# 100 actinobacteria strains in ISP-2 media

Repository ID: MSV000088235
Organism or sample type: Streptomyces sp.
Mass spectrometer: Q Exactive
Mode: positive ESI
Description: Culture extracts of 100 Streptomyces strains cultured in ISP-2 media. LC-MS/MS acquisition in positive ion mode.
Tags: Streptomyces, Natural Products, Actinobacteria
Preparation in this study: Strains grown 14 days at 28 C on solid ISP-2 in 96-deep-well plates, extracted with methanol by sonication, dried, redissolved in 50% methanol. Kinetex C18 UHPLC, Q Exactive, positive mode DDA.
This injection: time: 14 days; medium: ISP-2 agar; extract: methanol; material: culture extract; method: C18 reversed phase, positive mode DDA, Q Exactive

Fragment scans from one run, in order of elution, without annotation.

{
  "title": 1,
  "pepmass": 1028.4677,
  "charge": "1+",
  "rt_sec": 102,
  "peakList": {"169.0976": 153,"186.1239": 139,"214.1190": 167,"230.1141": 1000,"285.1561": 119,"297.1563": 292,"301.1514": 390,"325.1514": 348,"396.1880": 120,"439.1944": 138,"440.1778": 180,"497.1988": 197,"515.2101": 160,"586.2461": 140,"594.2153": 162,"612.2260": 296,"629.2526": 158,"665.2517": 185,"683.2637": 156,"693.2859": 354,"710.3123": 177,"711.2944": 333,"728.3210": 187,"754.3358": 145,"764.3205": 315,"781.3488": 140,"782.3339": 631,"799.3591": 285}
}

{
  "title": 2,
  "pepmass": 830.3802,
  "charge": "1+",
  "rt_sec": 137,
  "peakList": {"155.0818": 79,"200.1397": 86,"228.1342": 45,"238.1194": 43,"256.1296": 168,"284.1248": 124,"325.1515": 114,"325.1875": 41,"353.1461": 195,"369.2142": 29,"371.1569": 543,"372.1600": 29,"373.1726": 29,"383.1933": 78,"397.2090": 98,"398.2127": 44,"424.2192": 82,"442.2307": 140,"452.2150": 100,"468.2819": 69,"469.2859": 32,"470.2254": 336,"471.2274": 41,"496.2781": 81,"497.2820": 49,"585.2527": 165,"603.2634": 1000,"604.2670": 149}
}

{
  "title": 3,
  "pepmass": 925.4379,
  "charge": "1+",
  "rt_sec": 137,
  "peakList": {"102.9376": 14,"129.1026": 12,"213.1241": 12,"215.1399": 11,"227.1037": 11,"283.1412": 17,"284.1252": 22,"356.1463": 10,"397.1842": 19,"414.2366": 22,"415.1952": 26,"440.2267": 27,"475.2018": 10,"489.2365": 11,"495.1841": 30,"512.2105": 181,"513.2133": 18,"592.2383": 22,"596.3435": 14,"604.2986": 13,"685.3631": 15,"794.3451": 23,"795.3300": 40,"812.3541": 89,"813.3594": 15,"907.4249": 11,"908.4157": 20,"925.4387": 1000}
}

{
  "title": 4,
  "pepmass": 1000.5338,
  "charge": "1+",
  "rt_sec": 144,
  "peakList": {"129.1025": 260,"199.1083": 112,"227.1031": 538,"230.1142": 260,"239.1510": 194,"240.1348": 239,"257.1615": 80,"303.2033": 466,"310.1404": 363,"328.1511": 367,"345.1778": 150,"358.2094": 188,"413.2516": 105,"414.2347": 101,"431.2632": 101,"438.1996": 316,"456.2099": 716,"532.3096": 231,"566.2950": 95,"584.3055": 767,"585.3082": 104,"641.3278": 91,"740.3954": 163,"758.4060": 1000,"759.4090": 157,"883.4573": 88,"982.5253": 99,"1000.5330": 953}
}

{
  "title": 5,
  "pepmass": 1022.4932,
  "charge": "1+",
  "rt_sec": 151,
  "peakList": {"283.1414": 25,"355.1631": 7,"378.2150": 11,"396.2248": 9,"397.1844": 15,"398.1677": 8,"415.1952": 15,"440.2269": 23,"494.2630": 8,"495.1840": 15,"512.2109": 138,"513.2130": 12,"592.2391": 22,"663.2777": 13,"754.4269": 7,"777.3207": 12,"782.4185": 12,"794.3428": 30,"795.3443": 8,"847.3890": 7,"879.4319": 33,"890.4005": 13,"907.4275": 36,"908.4287": 9,"925.4391": 59,"926.4437": 9,"1005.4673": 14,"1022.4924": 1000}
}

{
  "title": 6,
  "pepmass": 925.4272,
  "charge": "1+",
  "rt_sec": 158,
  "peakList": {"102.0550": 35,"129.1023": 29,"155.0817": 56,"186.0877": 49,"197.1288": 38,"212.1033": 26,"213.1238": 61,"225.1238": 85,"239.1507": 28,"240.0983": 141,"257.1616": 37,"258.1090": 109,"288.1196": 344,"297.1197": 28,"298.1038": 141,"315.1303": 123,"324.1458": 32,"354.1656": 89,"371.1939": 49,"464.2156": 46,"482.2258": 186,"521.2358": 48,"522.2205": 65,"539.2471": 1000,"540.2493": 138,"610.3213": 46,"712.3423": 34,"713.3449": 31}
}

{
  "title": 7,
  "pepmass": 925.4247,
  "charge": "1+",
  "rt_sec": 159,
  "peakList": {"110.0717": 44,"155.0820": 61,"197.1290": 40,"213.1237": 131,"225.1242": 58,"229.1553": 33,"240.0983": 134,"245.1138": 41,"257.1617": 41,"258.1090": 108,"288.1197": 317,"298.1038": 142,"315.1308": 124,"324.1465": 61,"354.1635": 66,"371.1931": 35,"464.2154": 42,"482.2256": 197,"495.2563": 36,"521.2351": 69,"522.2172": 55,"539.2471": 1000,"540.2487": 104,"610.3201": 41,"694.3292": 33,"697.2589": 39,"712.3431": 74,"713.3468": 66}
}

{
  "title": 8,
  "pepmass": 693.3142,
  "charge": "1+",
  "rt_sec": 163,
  "peakList": {"120.0810": 13,"129.1024": 13,"176.0379": 61,"199.1806": 15,"219.1345": 10,"227.1759": 23,"273.0544": 34,"291.0651": 544,"292.0680": 27,"298.1039": 18,"334.1074": 141,"344.0918": 145,"345.0945": 14,"362.1024": 1000,"363.1057": 88,"411.1695": 19,"429.1807": 32,"447.1920": 36,"457.1759": 31,"475.1869": 118,"476.1892": 18}
}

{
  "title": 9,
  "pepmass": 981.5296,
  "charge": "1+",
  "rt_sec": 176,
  "peakList": {"161.0925": 34,"171.1495": 143,"197.1291": 60,"199.1083": 63,"227.1031": 259,"280.1663": 226,"284.1247": 440,"296.1976": 55,"308.1617": 57,"326.1718": 89,"369.2140": 469,"379.2350": 266,"380.2379": 35,"397.2092": 612,"398.2130": 54,"407.2300": 134,"425.2396": 122,"440.2514": 167,"450.2353": 56,"468.2469": 271,"496.2780": 51,"526.2520": 76,"539.2841": 48,"557.2944": 1000,"558.2978": 141,"656.3619": 89,"690.3449": 34,"821.4415": 66}
}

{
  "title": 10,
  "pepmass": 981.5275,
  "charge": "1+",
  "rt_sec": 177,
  "peakList": {"161.0924": 43,"169.1339": 38,"171.1496": 151,"197.1285": 59,"199.1081": 64,"227.1031": 224,"280.1661": 217,"284.1247": 430,"296.1978": 57,"308.1611": 68,"326.1717": 90,"369.2140": 475,"379.2350": 260,"397.2092": 575,"397.2453": 44,"398.2122": 50,"407.2300": 158,"425.2403": 120,"440.2513": 145,"450.2357": 49,"468.2471": 268,"496.2765": 38,"526.2515": 64,"539.2833": 64,"557.2943": 1000,"558.2968": 140,"656.3632": 105,"821.4397": 59}
}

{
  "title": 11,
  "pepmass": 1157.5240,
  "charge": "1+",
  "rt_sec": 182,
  "peakList": {"125.0713": 38,"169.0975": 36,"228.1349": 36,"256.1450": 143,"283.1406": 125,"284.1246": 73,"284.1402": 286,"341.1617": 136,"364.1470": 37,"368.2299": 45,"381.1412": 59,"396.2250": 130,"398.1678": 277,"410.1840": 40,"428.1937": 124,"466.2301": 51,"483.2577": 70,"494.2247": 67,"497.2152": 55,"511.2521": 310,"515.2259": 59,"550.2282": 65,"611.2587": 44,"629.2697": 95,"630.2528": 177,"647.2799": 1000,"648.2833": 119,"760.3638": 81}
}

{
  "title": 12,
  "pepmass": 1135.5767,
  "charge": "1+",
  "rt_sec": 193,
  "peakList": {"101.0869": 14,"126.1702": 32,"183.1289": 17,"229.1555": 23,"257.1015": 17,"512.2095": 101,"699.6411": 19,"703.2175": 21,"1022.4928": 41,"1135.5759": 1000}
}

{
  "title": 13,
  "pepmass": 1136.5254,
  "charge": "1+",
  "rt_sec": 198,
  "peakList": {"155.0818": 108,"201.1236": 85,"284.1247": 706,"301.1516": 59,"312.1559": 127,"330.1670": 48,"369.2139": 273,"397.2091": 723,"398.2119": 82,"429.2353": 98,"449.2038": 62,"468.2830": 164,"478.2673": 73,"480.2098": 52,"496.2776": 406,"497.2807": 51,"527.2118": 56,"542.3192": 64,"593.2944": 74,"610.3205": 171,"625.3203": 163,"694.3423": 58,"709.3886": 105,"712.3533": 52,"807.4275": 88,"825.4369": 1000,"826.4403": 185,"923.4142": 227}
}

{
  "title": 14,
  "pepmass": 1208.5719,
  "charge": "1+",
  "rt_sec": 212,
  "peakList": {"108.8799": 11,"115.0870": 12,"152.0900": 11,"283.1418": 33,"302.1511": 27,"364.9536": 12,"378.2166": 22,"397.1849": 24,"400.4203": 15,"415.1953": 19,"440.2263": 36,"492.2474": 14,"512.2115": 161,"583.1132": 14,"613.6409": 15,"879.4349": 39,"890.3995": 30,"907.4291": 20,"968.4962": 24,"1022.4954": 46,"1191.5433": 15,"1208.5723": 1000}
}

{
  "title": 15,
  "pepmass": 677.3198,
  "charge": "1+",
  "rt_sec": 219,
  "peakList": {"129.1025": 13,"160.0430": 28,"199.1809": 19,"201.1236": 18,"219.1343": 23,"227.1758": 20,"229.1551": 14,"257.0596": 10,"275.0701": 216,"276.0733": 15,"318.1125": 299,"319.1154": 24,"328.0963": 34,"346.1076": 1000,"347.1108": 91,"413.1870": 17,"431.1960": 23,"459.1918": 113,"460.1949": 12}
}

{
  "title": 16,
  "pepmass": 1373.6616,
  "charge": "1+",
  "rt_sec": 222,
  "peakList": {"167.0819": 104,"183.1495": 40,"184.1080": 51,"185.0927": 39,"212.1033": 387,"229.1552": 1000,"314.1505": 63,"325.1876": 44,"343.1980": 56,"350.1351": 44,"401.1820": 47,"419.1925": 70,"423.2247": 45,"440.2515": 435,"470.2036": 67,"498.1989": 53,"516.2077": 100,"534.2205": 349,"553.3375": 75,"605.2593": 68,"647.3052": 83,"730.3403": 41,"803.3226": 77,"821.3340": 89,"845.3655": 55,"863.3766": 38,"916.4058": 100,"934.4168": 152}
}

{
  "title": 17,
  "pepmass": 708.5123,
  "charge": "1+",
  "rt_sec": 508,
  "peakList": {"109.1013": 30,"111.1172": 18,"113.0598": 26,"115.1471": 15,"122.1016": 15,"123.0418": 58,"123.0805": 27,"137.0571": 16,"137.0961": 24,"139.0757": 19,"163.0755": 61,"181.0834": 15,"197.0792": 17,"211.0947": 19,"439.2022": 62,"495.2671": 668,"496.2697": 85,"551.2854": 32,"551.3295": 1000,"551.3741": 22,"552.3329": 152,"566.5239": 56,"567.5288": 17,"578.1719": 16,"607.3924": 551,"608.3952": 152,"663.4553": 142,"664.4594": 23}
}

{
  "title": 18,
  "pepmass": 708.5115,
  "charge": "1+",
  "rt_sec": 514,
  "peakList": {"109.0651": 12,"109.1013": 22,"111.0805": 15,"113.0599": 26,"115.0757": 13,"121.1013": 18,"123.0417": 18,"123.0806": 37,"123.1171": 18,"137.0967": 12,"148.1841": 12,"162.8102": 12,"169.0864": 12,"197.0789": 22,"439.2042": 51,"495.2670": 634,"496.2707": 122,"551.3292": 1000,"551.3618": 18,"552.3324": 196,"566.5233": 23,"567.5287": 16,"607.3926": 568,"608.3508": 17,"608.3959": 182,"663.4548": 145,"664.4584": 37,"685.5956": 12}
}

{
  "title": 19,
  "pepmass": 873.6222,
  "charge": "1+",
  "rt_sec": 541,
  "peakList": {"315.1570": 36,"441.2664": 12,"441.2983": 867,"442.3018": 116,"455.3139": 1000,"456.3175": 147,"482.3267": 33,"496.3418": 36}
}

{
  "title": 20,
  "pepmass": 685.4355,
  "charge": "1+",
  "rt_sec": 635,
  "peakList": {"123.0418": 106,"137.0572": 61,"154.8242": 58,"180.1664": 55,"205.9875": 52,"314.7737": 57,"325.1264": 50,"359.2547": 49,"527.6819": 49,"550.9272": 58,"572.7934": 56,"685.4371": 1000}
}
